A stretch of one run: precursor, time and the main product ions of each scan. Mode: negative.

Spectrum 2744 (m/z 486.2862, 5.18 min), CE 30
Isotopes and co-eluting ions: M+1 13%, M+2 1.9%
103.076,1 263.223,1 371.233,1 486.286,100

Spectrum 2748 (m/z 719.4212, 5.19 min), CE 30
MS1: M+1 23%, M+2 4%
76.931,50 83.925,40 125.833,41 174.956,100 216.270,41 242.944,63 286.028,36 318.116,52 610.891,43

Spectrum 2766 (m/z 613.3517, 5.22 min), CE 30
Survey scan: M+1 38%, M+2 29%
123.160,83 141.912,95 170.015,81 192.239,89 238.027,81 269.831,83 310.359,84 554.211,100

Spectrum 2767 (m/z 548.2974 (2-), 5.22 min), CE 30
106.536,5 173.485,13 194.086,5 196.038,8 213.279,6 283.265,100 290.913,6 480.310,99 584.777,7 736.979,6

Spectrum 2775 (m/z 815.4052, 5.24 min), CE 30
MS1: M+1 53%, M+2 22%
99.985,9 100.933,100 158.976,47 270.913,10 318.019,9 318.253,9 404.821,8 408.425,11 429.212,9 788.496,8

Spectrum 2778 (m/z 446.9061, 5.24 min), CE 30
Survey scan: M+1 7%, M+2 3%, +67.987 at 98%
146.961,5 174.956,100 242.944,8

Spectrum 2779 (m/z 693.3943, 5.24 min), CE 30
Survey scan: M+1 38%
112.985,37 275.805,26 277.181,29 320.192,26 375.452,24 407.383,26 437.254,77 543.032,28 655.422,100 657.432,33

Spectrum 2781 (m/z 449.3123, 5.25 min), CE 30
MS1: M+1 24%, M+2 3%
84.912,84 244.898,100 252.938,94 320.876,89 323.162,85

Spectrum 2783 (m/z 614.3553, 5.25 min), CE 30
79.086,87 110.091,86 131.145,87 133.870,100 187.904,86 199.972,98 242.115,90 251.308,95 290.239,87 294.306,98

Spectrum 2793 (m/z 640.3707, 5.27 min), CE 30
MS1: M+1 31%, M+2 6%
146.826,82 211.830,88 212.038,89 251.068,83 279.149,84 327.334,82 360.381,81 464.324,86 540.934,100 564.306,83

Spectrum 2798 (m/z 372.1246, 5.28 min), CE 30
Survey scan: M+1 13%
84.913,8 87.020,8 99.926,47 100.934,100 116.928,38 145.930,13 154.972,9 185.225,8 283.137,17 327.127,44

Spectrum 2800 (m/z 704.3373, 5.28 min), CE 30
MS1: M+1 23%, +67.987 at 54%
94.102,9 112.986,100 148.814,15 148.822,18 148.830,39 148.839,27 148.846,22 148.854,14 364.208,9 677.038,9

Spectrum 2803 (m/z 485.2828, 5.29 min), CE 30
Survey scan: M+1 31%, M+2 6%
101.091,1 112.985,1 140.877,1 175.848,1 178.987,1 229.181,1 321.327,1 339.419,1 485.283,100

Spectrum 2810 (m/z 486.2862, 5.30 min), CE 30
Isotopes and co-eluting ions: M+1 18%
131.846,2 148.093,2 179.922,2 240.220,2 305.937,2 486.286,100

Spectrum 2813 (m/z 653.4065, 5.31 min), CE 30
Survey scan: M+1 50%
75.968,7 92.029,7 216.818,10 257.155,11 277.181,17 365.868,10 409.402,8 602.357,9 653.405,100

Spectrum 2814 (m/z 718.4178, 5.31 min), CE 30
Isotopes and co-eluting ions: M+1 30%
106.979,83 109.099,94 149.055,81 305.134,89 352.122,100 390.991,100

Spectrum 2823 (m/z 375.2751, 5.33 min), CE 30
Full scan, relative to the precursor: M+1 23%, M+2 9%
78.959,8 96.969,5 102.957,100 112.985,23 170.945,6 237.073,6 273.162,5 328.692,6 348.788,5 349.356,5

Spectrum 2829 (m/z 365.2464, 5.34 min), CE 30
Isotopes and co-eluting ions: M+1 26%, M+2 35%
92.928,60 102.957,40 140.040,24 160.976,49 194.128,23 205.973,22 215.067,25 242.870,21 254.094,22 297.244,100

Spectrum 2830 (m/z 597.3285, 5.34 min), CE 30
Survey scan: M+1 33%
151.040,100 217.774,17 251.024,16 453.138,17 477.508,17 485.285,47 501.430,18

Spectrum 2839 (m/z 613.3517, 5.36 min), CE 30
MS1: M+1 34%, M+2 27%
176.897,92 322.854,94 410.257,94 504.133,100

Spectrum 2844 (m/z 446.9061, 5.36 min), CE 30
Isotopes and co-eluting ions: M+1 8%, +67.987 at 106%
146.961,5 174.956,100 242.944,8

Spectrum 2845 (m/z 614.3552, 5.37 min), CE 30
82.962,92 126.866,87 139.969,89 279.198,82 284.147,84 306.208,80 383.339,80 540.778,100

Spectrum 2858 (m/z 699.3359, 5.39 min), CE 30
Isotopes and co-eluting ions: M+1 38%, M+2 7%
89.064,5 98.133,5 100.934,100 158.975,44 180.994,5 407.292,7

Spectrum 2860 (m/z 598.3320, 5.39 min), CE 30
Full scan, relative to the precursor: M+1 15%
79.914,50 151.040,100 163.865,54 347.971,66 409.260,56 416.760,65 420.013,52 447.964,53

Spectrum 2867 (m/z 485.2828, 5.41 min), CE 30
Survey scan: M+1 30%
93.076,1 149.961,1 201.233,1 253.237,1 259.995,1 272.161,1 405.495,1 410.051,1 451.539,1 485.283,100

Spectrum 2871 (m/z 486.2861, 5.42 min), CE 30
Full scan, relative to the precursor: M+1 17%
129.976,3 214.947,3 379.670,3 407.307,3 486.286,100

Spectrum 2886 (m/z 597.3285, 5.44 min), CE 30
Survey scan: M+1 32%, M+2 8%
96.860,27 124.067,27 151.040,100 156.086,26 191.087,35 275.207,25 417.433,25 485.283,75 529.539,30 541.903,32

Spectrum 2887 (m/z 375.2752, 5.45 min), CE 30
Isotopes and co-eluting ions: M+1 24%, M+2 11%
102.957,100 112.986,21 122.038,5 155.940,5 170.944,5 229.759,4 260.164,5 300.311,5

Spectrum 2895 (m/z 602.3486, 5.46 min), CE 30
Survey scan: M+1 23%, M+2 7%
78.045,75 86.900,68 102.858,63 263.099,100 306.169,76 333.853,75 408.346,89 535.321,68

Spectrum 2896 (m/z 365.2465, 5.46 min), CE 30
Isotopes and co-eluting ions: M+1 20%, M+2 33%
82.943,21 92.928,41 102.957,38 115.961,20 148.819,55 148.835,100 154.002,16 160.976,35 224.979,19 297.244,39

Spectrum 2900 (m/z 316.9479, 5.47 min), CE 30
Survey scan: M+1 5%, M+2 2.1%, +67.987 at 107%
112.985,100

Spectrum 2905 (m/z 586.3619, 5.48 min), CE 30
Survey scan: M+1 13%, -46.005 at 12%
130.033,11 146.082,22 147.085,9 217.119,9 277.123,100 278.127,60 279.233,9 280.236,20 406.417,9 444.447,8

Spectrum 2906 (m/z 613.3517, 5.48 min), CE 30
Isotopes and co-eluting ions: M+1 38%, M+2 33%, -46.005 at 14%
101.081,70 239.051,74 239.184,90 407.714,76 407.836,100 555.145,90

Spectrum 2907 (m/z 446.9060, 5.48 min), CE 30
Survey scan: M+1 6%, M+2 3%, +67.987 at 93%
174.956,100 242.943,11

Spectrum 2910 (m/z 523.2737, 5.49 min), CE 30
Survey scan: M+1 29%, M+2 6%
112.985,29 136.894,7 162.038,8 170.207,9 188.828,7 275.197,8 307.264,75 309.067,8 429.520,8 523.273,100

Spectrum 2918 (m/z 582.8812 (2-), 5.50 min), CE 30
114.996,3 173.484,18 173.493,7 174.956,65 199.003,4 242.944,100 297.280,11 310.931,21 522.357,4 618.431,4

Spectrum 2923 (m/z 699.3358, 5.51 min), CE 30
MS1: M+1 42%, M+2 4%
100.934,100 158.975,85 176.103,17 261.018,16 361.830,18 377.158,17 384.026,18 409.289,22 409.318,18 581.178,24

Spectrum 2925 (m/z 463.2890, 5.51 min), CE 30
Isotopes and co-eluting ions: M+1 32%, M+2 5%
96.960,22 102.949,2 146.938,6 174.956,8 190.928,4 232.787,2 234.954,2 406.414,2 463.289,100

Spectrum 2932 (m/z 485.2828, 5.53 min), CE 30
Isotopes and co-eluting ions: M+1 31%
100.014,1 151.913,1 156.894,1 195.166,1 344.277,1 390.439,1 485.283,100

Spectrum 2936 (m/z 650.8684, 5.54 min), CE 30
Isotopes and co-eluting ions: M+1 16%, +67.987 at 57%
85.042,6 87.902,5 103.971,5 110.116,5 124.144,6 174.956,89 242.944,100 310.931,12 500.698,6 568.705,6

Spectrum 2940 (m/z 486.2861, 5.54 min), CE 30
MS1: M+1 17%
129.976,3 177.222,3 227.161,3 263.166,3 405.926,3 405.966,3 434.326,3 468.514,3 486.286,100

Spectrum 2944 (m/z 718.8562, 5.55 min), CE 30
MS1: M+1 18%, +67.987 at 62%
148.812,12 148.836,28 174.956,68 242.943,100 247.766,10 248.154,8 310.930,29 529.637,9

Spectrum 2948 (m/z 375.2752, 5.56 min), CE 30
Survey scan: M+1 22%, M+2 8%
78.959,6 102.957,100 104.876,4 112.985,14 170.944,7 287.987,5 323.656,5 361.387,6 367.342,6

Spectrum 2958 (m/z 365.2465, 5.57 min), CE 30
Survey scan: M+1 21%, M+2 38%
92.928,100 98.024,45 102.957,81 137.983,49 160.976,69

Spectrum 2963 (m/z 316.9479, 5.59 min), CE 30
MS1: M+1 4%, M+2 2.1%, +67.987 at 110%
112.986,100

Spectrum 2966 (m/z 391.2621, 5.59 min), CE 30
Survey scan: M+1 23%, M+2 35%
102.957,12 112.985,12 166.051,10 186.929,58 186.939,100 254.928,20 299.767,10 310.341,12 315.298,11 362.339,10

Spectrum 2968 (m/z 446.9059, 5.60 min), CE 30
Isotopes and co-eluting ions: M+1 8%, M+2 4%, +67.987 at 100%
146.961,5 174.956,100 242.943,8

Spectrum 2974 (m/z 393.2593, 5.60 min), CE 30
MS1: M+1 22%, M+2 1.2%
82.324,28 85.779,28 130.088,100 173.492,95 188.851,30 354.838,28

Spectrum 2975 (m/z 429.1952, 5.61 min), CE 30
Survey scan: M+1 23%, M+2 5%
99.925,8 100.934,100 154.944,6 157.011,5 172.954,8 221.155,5 236.105,8 292.852,5 311.346,5 407.172,5

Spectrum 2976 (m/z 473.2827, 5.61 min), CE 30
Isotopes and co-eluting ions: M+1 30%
114.083,4 148.835,16 157.001,4 170.905,4 346.029,3 354.102,4 473.283,100

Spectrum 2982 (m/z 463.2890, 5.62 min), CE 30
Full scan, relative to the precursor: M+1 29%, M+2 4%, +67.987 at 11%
96.960,20 97.974,2 105.053,2 146.938,7 174.956,15 188.906,2 190.928,5 216.856,3 463.289,100

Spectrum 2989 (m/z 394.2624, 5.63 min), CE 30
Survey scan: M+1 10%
99.101,32 130.087,32 145.941,100 155.160,31 169.875,32 189.932,47 354.874,32

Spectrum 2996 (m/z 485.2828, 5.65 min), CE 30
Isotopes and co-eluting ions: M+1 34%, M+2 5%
112.985,1 269.249,2 485.283,100

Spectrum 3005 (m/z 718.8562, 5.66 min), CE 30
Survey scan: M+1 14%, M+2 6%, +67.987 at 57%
112.985,18 126.086,7 137.913,7 174.956,60 186.936,8 242.944,100 281.249,9 310.931,25 454.346,9 681.856,8

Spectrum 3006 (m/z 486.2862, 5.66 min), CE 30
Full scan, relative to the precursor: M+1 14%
75.960,3 81.899,3 102.860,3 123.919,3 300.961,3 396.692,3 410.096,3 471.863,3 486.286,100

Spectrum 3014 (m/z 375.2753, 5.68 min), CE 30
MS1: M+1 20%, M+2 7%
78.959,7 83.960,6 102.957,100 112.985,12 221.155,5

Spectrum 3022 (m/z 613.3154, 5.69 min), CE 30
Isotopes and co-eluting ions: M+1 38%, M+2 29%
178.105,82 198.005,75 260.200,73 282.856,100 317.829,72 366.333,77 401.377,68 506.067,78 540.733,75 581.653,77

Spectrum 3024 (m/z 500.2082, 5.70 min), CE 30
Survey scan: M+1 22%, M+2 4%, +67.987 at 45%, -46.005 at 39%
100.933,61 145.931,37 146.975,48 148.819,52 148.827,71 148.836,83 148.845,50 148.853,37 190.965,100 383.189,94

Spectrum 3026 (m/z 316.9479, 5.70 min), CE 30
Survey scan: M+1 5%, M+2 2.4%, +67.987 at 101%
112.986,100

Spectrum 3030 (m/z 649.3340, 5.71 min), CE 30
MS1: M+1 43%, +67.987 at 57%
104.954,5 112.986,100 148.016,5 236.106,11 349.057,5 408.361,6 435.326,8 453.337,74 513.359,45 581.349,8

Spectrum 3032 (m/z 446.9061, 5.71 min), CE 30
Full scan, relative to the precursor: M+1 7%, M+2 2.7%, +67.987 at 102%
146.961,3 174.956,100 242.944,10

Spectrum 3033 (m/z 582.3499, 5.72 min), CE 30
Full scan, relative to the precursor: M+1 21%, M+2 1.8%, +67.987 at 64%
297.279,33 406.730,9 410.352,19 424.331,13 436.329,44 453.336,8 454.341,100 472.352,20 476.321,10 514.363,19

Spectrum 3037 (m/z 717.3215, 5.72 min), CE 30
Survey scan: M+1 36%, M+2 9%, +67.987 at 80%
112.986,100 168.047,8 278.016,9 435.329,19 453.338,55 456.023,9 471.348,12 513.358,35 568.607,9 581.345,11

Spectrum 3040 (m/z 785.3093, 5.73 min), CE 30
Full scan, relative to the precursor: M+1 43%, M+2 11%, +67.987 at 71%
112.986,100 148.824,12 148.829,22 148.837,20 148.842,13 148.848,15 148.854,11 453.338,14 513.358,19 581.345,14

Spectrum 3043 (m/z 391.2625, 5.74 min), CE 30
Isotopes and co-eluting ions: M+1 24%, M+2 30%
112.986,19 168.949,16 183.080,18 186.930,74 186.939,100 199.804,21 254.928,40 313.667,19 315.015,21 382.034,18

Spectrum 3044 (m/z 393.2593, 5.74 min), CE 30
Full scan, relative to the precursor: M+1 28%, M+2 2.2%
129.870,15 130.087,100 131.090,32 131.919,14

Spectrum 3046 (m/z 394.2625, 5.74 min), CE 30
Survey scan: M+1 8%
87.410,18 97.169,17 109.018,16 145.941,46 173.481,41 173.490,100 189.931,23 214.440,19

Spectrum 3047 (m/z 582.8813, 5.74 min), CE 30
174.956,100 242.943,70 297.281,17 310.932,12 436.331,12 453.342,5 454.341,34 493.318,5 514.362,7 529.158,4

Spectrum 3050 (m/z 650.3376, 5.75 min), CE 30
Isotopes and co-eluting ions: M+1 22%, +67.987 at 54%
112.986,100 130.120,15 208.153,15 226.100,21 237.908,16 312.775,16 436.332,18 454.341,68 514.362,43 527.595,17

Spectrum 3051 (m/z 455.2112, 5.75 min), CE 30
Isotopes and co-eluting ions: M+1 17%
99.925,29 100.933,85 112.986,88 116.928,95 154.944,90 172.955,100 339.298,16 341.111,15 409.191,18 436.118,15

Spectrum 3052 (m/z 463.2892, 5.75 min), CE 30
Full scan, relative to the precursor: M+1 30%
96.960,25 124.162,4 146.939,5 174.956,15 190.929,10 201.024,4 246.098,4 346.990,4 408.139,4 463.289,100

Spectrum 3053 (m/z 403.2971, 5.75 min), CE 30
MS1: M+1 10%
90.001,64 112.985,99 154.932,100 249.152,82 354.952,73

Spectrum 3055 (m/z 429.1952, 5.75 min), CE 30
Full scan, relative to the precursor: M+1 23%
99.925,7 100.934,100 114.977,8 155.064,6 157.012,12 176.837,8 192.121,6 236.105,11 364.343,7

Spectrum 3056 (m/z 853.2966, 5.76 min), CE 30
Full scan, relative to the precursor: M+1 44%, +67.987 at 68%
112.985,100 148.806,12 148.814,18 148.822,25 148.831,51 148.840,29 148.847,24 148.856,16 453.341,13 513.361,13

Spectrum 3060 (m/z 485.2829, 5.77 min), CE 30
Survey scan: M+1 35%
145.151,2 163.837,2 269.249,5 306.032,2 363.047,2 369.283,2 374.072,2 404.098,2 475.939,2 485.284,100

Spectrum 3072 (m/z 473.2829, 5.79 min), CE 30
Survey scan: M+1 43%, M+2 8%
148.818,6 148.823,7 148.829,12 148.836,11 148.842,7 148.848,7 148.853,6 235.294,4 407.315,4 473.283,100

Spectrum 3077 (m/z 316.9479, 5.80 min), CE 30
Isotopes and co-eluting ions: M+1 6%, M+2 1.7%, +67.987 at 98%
112.985,100

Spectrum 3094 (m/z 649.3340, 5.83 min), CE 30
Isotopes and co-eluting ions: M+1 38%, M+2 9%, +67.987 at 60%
76.044,8 100.101,8 112.986,100 279.232,8 409.348,10 435.327,16 436.659,8 453.338,65 513.358,45 581.344,9

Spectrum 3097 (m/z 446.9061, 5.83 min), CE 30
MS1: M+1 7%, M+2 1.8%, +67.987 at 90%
146.961,4 174.956,100 242.944,8

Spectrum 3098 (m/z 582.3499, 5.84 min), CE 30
209.875,9 258.275,9 297.280,45 307.989,9 410.352,23 436.331,35 454.341,100 472.352,19 514.363,27 527.782,9

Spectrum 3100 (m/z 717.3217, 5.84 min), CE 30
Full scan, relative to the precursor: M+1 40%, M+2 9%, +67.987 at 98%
112.985,100 244.069,15 273.030,12 275.219,14 279.233,20 330.385,14 409.438,14 453.338,62 513.361,39 581.346,11

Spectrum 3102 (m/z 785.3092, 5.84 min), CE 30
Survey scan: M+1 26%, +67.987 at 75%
79.060,7 97.121,8 112.986,100 169.050,8 347.221,8 368.131,8 406.767,10 453.337,20 513.359,14 513.892,10

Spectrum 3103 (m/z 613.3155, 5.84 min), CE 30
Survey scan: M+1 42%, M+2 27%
75.973,33 201.095,35 226.760,34 315.782,38 401.130,38 407.741,40 409.191,100

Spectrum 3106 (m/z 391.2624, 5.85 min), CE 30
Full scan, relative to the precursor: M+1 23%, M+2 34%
81.891,10 102.957,16 158.008,11 186.930,88 186.939,100 254.928,36 352.165,11 375.095,12

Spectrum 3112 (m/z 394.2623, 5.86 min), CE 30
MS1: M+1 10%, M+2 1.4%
99.937,57 145.941,100 189.931,47 219.791,37

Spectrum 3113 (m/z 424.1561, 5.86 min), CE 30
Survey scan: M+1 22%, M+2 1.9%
84.938,4 99.926,67 100.934,100 116.928,29 144.924,17 317.158,8 335.169,7 343.137,7 361.148,11 379.158,42

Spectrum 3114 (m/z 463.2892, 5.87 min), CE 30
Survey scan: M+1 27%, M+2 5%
96.960,19 146.938,7 174.956,14 190.928,7 231.047,2 279.233,5 300.295,3 413.962,3 463.289,100

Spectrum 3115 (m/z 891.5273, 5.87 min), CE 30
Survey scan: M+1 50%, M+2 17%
257.155,97 347.221,7 355.177,17 356.422,5 383.324,5 397.188,6 521.111,4 615.354,100 873.520,31 891.522,7

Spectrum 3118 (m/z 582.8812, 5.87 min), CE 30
174.956,100 242.944,66 279.233,9 280.236,8 290.113,5 297.280,19 406.465,5 406.501,5 436.329,5 454.341,19

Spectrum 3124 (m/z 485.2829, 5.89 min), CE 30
112.986,3 240.999,3 248.989,4 269.248,9 289.001,4 307.011,6 367.029,6 375.028,3 387.037,3 485.284,100

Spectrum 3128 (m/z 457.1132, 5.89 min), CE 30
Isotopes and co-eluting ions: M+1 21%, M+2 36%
91.945,4 94.907,4 122.002,4 162.893,38 174.956,6 226.147,4 301.750,4 343.339,4 406.150,5 425.124,100

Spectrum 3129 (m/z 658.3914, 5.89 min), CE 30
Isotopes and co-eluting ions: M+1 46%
99.925,7 116.929,19 317.157,5 335.169,5 343.137,8 361.147,14 379.158,100 379.186,3 408.905,4 411.219,4

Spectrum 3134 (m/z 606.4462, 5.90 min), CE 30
89.043,12 91.956,10 96.863,11 211.135,12 259.265,12 293.213,14 312.227,15 606.447,100

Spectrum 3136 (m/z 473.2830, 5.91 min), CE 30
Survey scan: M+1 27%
148.814,4 148.820,5 148.826,5 148.832,18 148.839,7 148.844,6 148.850,5 201.235,3 279.233,4 473.283,100

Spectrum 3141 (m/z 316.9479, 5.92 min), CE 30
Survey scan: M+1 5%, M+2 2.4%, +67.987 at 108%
112.985,100

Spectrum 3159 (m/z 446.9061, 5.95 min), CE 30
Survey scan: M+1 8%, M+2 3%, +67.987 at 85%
146.961,5 174.956,100 242.944,8

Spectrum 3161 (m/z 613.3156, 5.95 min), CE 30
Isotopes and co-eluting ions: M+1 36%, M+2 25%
174.956,34 409.191,100 423.914,39 561.011,41 608.728,36

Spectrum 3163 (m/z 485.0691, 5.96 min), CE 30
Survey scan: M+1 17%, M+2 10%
112.986,36 156.895,43 230.979,47 240.999,60 248.989,88 289.001,62 307.012,66 309.008,50 367.029,100 387.036,40

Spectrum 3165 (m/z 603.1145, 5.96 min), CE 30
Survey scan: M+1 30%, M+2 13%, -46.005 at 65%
89.043,100 230.979,7 248.988,8 289.000,13 307.011,14 309.006,11 327.016,11 367.029,23 387.035,27 407.672,7

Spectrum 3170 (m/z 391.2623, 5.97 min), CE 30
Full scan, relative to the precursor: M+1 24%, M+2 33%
76.970,12 102.957,23 112.985,13 146.109,13 186.929,66 186.939,100 254.928,63

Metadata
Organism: Helicoverpa armigera
MS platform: Thermo Fusion Tribrid Orbitrap
Medium: artificial diet
Time: late response (48 h)
Material: whole larvae
Method: negative mode
Treatment: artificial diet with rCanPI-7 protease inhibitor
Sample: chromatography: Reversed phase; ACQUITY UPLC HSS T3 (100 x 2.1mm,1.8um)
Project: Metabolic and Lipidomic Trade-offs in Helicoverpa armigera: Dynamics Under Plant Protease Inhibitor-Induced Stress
